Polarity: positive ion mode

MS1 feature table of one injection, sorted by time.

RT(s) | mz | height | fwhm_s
941 | 599.527 | 6.9e1 | 5
941 | 660.635 | 6.7e1 | 9
941 | 384.349 | 6.2e1 | 11
941 | 456.448 | 4.4e1 | 5
941 | 661.662 | 3.8e1 | 4
941 | 452.405 | 1.2e2 | 29
941 | 492.454 | 1.0e2 | 8
941 | 622.632 | 8.4e1 | 8
941 | 443.345 | 8.2e1 | 9
941 | 568.577 | 7.8e1 | 15
941 | 470.468 | 7.4e1 | 10
941 | 545.482 | 7.2e1 | 34
941 | 633.615 | 6.2e1 | 4
941 | 676.673 | 5.4e1 | 6
941 | 660.498 | 5.0e1 | 13
941 | 286.907 | 4.3e1 | 4
942 | 526.530 | 9.6e1 | 5
942 | 145.958 | 5.8e1 | 14
942 | 501.419 | 5.2e1 | 5
942 | 666.568 | 4.0e1 | 4
942 | 688.668 | 3.7e1 | 3
942 | 608.607 | 1.0e2 | 11
942 | 511.496 | 8.1e1 | 6
942 | 519.475 | 7.7e1 | 3
942 | 436.380 | 7.0e1 | 9
942 | 476.411 | 5.6e1 | 6
942 | 637.657 | 4.3e1 | 7
942 | 353.294 | 3.6e1 | 4
942 | 486.500 | 3.0e1 | 10
943 | 594.589 | 1.0e2 | 4
943 | 478.429 | 8.3e1 | 4
943 | 612.536 | 8.0e1 | 7
943 | 646.627 | 8.0e1 | 9
943 | 463.392 | 7.3e1 | 5
943 | 451.388 | 6.6e1 | 5
943 | 603.559 | 6.4e1 | 13
943 | 650.660 | 6.3e1 | 9
943 | 541.453 | 5.7e1 | 7
943 | 597.615 | 3.8e1 | 4
943 | 442.443 | 3.3e1 | 7
943 | 485.496 | 3.2e1 | 2
943 | 659.644 | 3.2e1 | 9
943 | 473.361 | 7.0e1 | 4
943 | 624.644 | 6.7e1 | 4
943 | 674.659 | 6.2e1 | 5
943 | 661.647 | 4.2e1 | 5
943 | 431.334 | 3.8e1 | 4
943 | 500.513 | 3.4e1 | 3
944 | 575.526 | 7.1e1 | 7
944 | 469.440 | 6.3e1 | 6
944 | 470.477 | 5.7e1 | 3
944 | 415.304 | 5.2e1 | 10
944 | 706.714 | 3.4e1 | 7
944 | 424.368 | 9.8e1 | 3
944 | 598.521 | 8.8e1 | 4
944 | 626.570 | 6.6e1 | 5
944 | 700.563 | 5.0e1 | 12
944 | 644.497 | 4.7e1 | 7
944 | 426.407 | 3.6e1 | 4
944 | 286.912 | 3.4e1 | 5
944 | 341.284 | 3.4e1 | 10
945 | 535.501 | 1.1e2 | 32
945 | 518.467 | 1.0e2 | 22
945 | 480.450 | 1.0e2 | 14
945 | 498.501 | 1.0e2 | 9
945 | 485.386 | 9.3e1 | 5
945 | 555.463 | 5.7e1 | 3
945 | 533.371 | 4.6e1 | 7
945 | 406.343 | 4.5e1 | 14
945 | 336.297 | 4.4e1 | 7
945 | 671.562 | 3.8e1 | 4
945 | 487.382 | 9.1e1 | 14
945 | 568.580 | 9.0e1 | 4
945 | 443.336 | 7.3e1 | 6
945 | 660.644 | 6.1e1 | 6
945 | 635.626 | 5.7e1 | 5
945 | 699.607 | 4.7e1 | 4
945 | 611.633 | 4.5e1 | 8
946 | 529.433 | 1.2e2 | 25
946 | 401.292 | 1.1e2 | 7
946 | 539.532 | 9.3e1 | 11
946 | 622.628 | 9.3e1 | 7
946 | 636.637 | 8.9e1 | 12
946 | 513.420 | 7.6e1 | 16
946 | 664.662 | 6.4e1 | 3
946 | 621.620 | 5.5e1 | 7
946 | 716.549 | 5.3e1 | 5
946 | 678.685 | 5.2e1 | 14
946 | 462.394 | 5.2e1 | 5
946 | 448.384 | 5.0e1 | 15
946 | 500.521 | 4.1e1 | 10
946 | 570.610 | 3.7e1 | 6
946 | 195.124 | 3.4e1 | 12
946 | 554.559 | 1.1e2 | 5
946 | 648.643 | 8.8e1 | 16
946 | 380.326 | 8.1e1 | 9
946 | 459.350 | 7.5e1 | 9
946 | 419.336 | 6.6e1 | 8
946 | 707.493 | 3.9e1 | 2
946 | 365.283 | 3.7e1 | 4
947 | 504.448 | 9.1e1 | 28
947 | 449.379 | 8.1e1 | 8
947 | 575.535 | 8.0e1 | 3
947 | 517.445 | 6.9e1 | 11
947 | 411.365 | 6.6e1 | 10
947 | 596.506 | 4.5e1 | 4
947 | 528.545 | 3.9e1 | 4
947 | 521.485 | 1.0e2 | 7
947 | 540.442 | 7.7e1 | 9
947 | 394.348 | 5.9e1 | 8
947 | 439.394 | 5.4e1 | 8
947 | 617.473 | 4.7e1 | 6
948 | 526.541 | 9.4e1 | 2
948 | 598.538 | 9.4e1 | 4
948 | 553.548 | 9.3e1 | 9
948 | 567.561 | 8.3e1 | 16
948 | 450.401 | 7.0e1 | 5
948 | 141.961 | 6.4e1 | 5
948 | 703.547 | 5.6e1 | 3
948 | 688.671 | 4.6e1 | 4
948 | 485.494 | 3.6e1 | 3
948 | 744.573 | 3.4e1 | 6
948 | 649.519 | 3.2e1 | 6
948 | 620.608 | 1.1e2 | 17
948 | 525.518 | 1.0e2 | 22
948 | 492.452 | 9.8e1 | 29
948 | 461.381 | 7.7e1 | 9
948 | 746.568 | 7.4e1 | 11
948 | 421.353 | 7.1e1 | 18
948 | 662.651 | 6.9e1 | 7
948 | 613.536 | 6.8e1 | 7
948 | 605.589 | 6.1e1 | 4
948 | 541.555 | 4.4e1 | 5
948 | 215.129 | 3.6e1 | 3
948 | 791.607 | 3.2e1 | 9
949 | 565.541 | 1.0e2 | 5
949 | 530.457 | 8.8e1 | 6
949 | 495.464 | 8.7e1 | 9
949 | 447.363 | 8.2e1 | 16
949 | 501.408 | 6.5e1 | 5
949 | 513.524 | 5.8e1 | 14
949 | 649.644 | 5.6e1 | 5
949 | 425.383 | 5.4e1 | 6
949 | 471.361 | 5.2e1 | 8
949 | 469.449 | 4.6e1 | 3
949 | 142.993 | 4.6e1 | 13
949 | 467.348 | 4.0e1 | 3
949 | 367.319 | 3.8e1 | 5
949 | 632.604 | 1.0e2 | 15
949 | 507.469 | 9.8e1 | 24
949 | 451.395 | 7.8e1 | 5
949 | 481.449 | 7.0e1 | 10
949 | 555.567 | 6.7e1 | 7
949 | 284.911 | 6.4e1 | 8
949 | 488.405 | 5.6e1 | 7
949 | 462.402 | 5.6e1 | 5
949 | 514.435 | 5.3e1 | 18
949 | 686.188 | 4.1e1 | 6
949 | 327.261 | 3.9e1 | 16
949 | 458.366 | 3.7e1 | 4
950 | 532.482 | 1.2e2 | 9
950 | 423.362 | 9.7e1 | 5
950 | 558.495 | 9.1e1 | 5
950 | 557.476 | 8.8e1 | 3
950 | 435.361 | 7.6e1 | 7
950 | 453.410 | 7.4e1 | 12
950 | 433.354 | 7.2e1 | 9
950 | 476.418 | 6.9e1 | 20
950 | 569.472 | 6.9e1 | 5
950 | 499.406 | 6.7e1 | 13
950 | 363.282 | 6.2e1 | 9
950 | 672.531 | 6.1e1 | 7
950 | 393.315 | 6.1e1 | 5
950 | 396.228 | 5.2e1 | 5
950 | 353.285 | 4.1e1 | 3
950 | 643.596 | 3.4e1 | 5
950 | 494.822 | 3.2e1 | 7
950 | 464.414 | 9.6e1 | 7
950 | 490.436 | 7.5e1 | 3
950 | 502.422 | 7.5e1 | 4
950 | 746.578 | 7.0e1 | 4
950 | 457.350 | 5.0e1 | 10
950 | 556.581 | 4.7e1 | 8
950 | 747.570 | 4.4e1 | 5
951 | 577.554 | 9.9e1 | 13
951 | 518.471 | 9.7e1 | 10
951 | 610.619 | 9.6e1 | 11
951 | 495.465 | 8.6e1 | 22
951 | 660.641 | 7.7e1 | 20
951 | 662.661 | 7.1e1 | 6
951 | 554.453 | 5.6e1 | 5
951 | 407.338 | 5.1e1 | 7
951 | 611.639 | 4.0e1 | 5
951 | 395.347 | 3.4e1 | 10
951 | 608.614 | 1.0e2 | 4
951 | 559.487 | 9.3e1 | 6
951 | 335.282 | 9.0e1 | 12
951 | 475.398 | 8.6e1 | 32
951 | 391.288 | 7.7e1 | 9
951 | 313.240 | 6.3e1 | 10
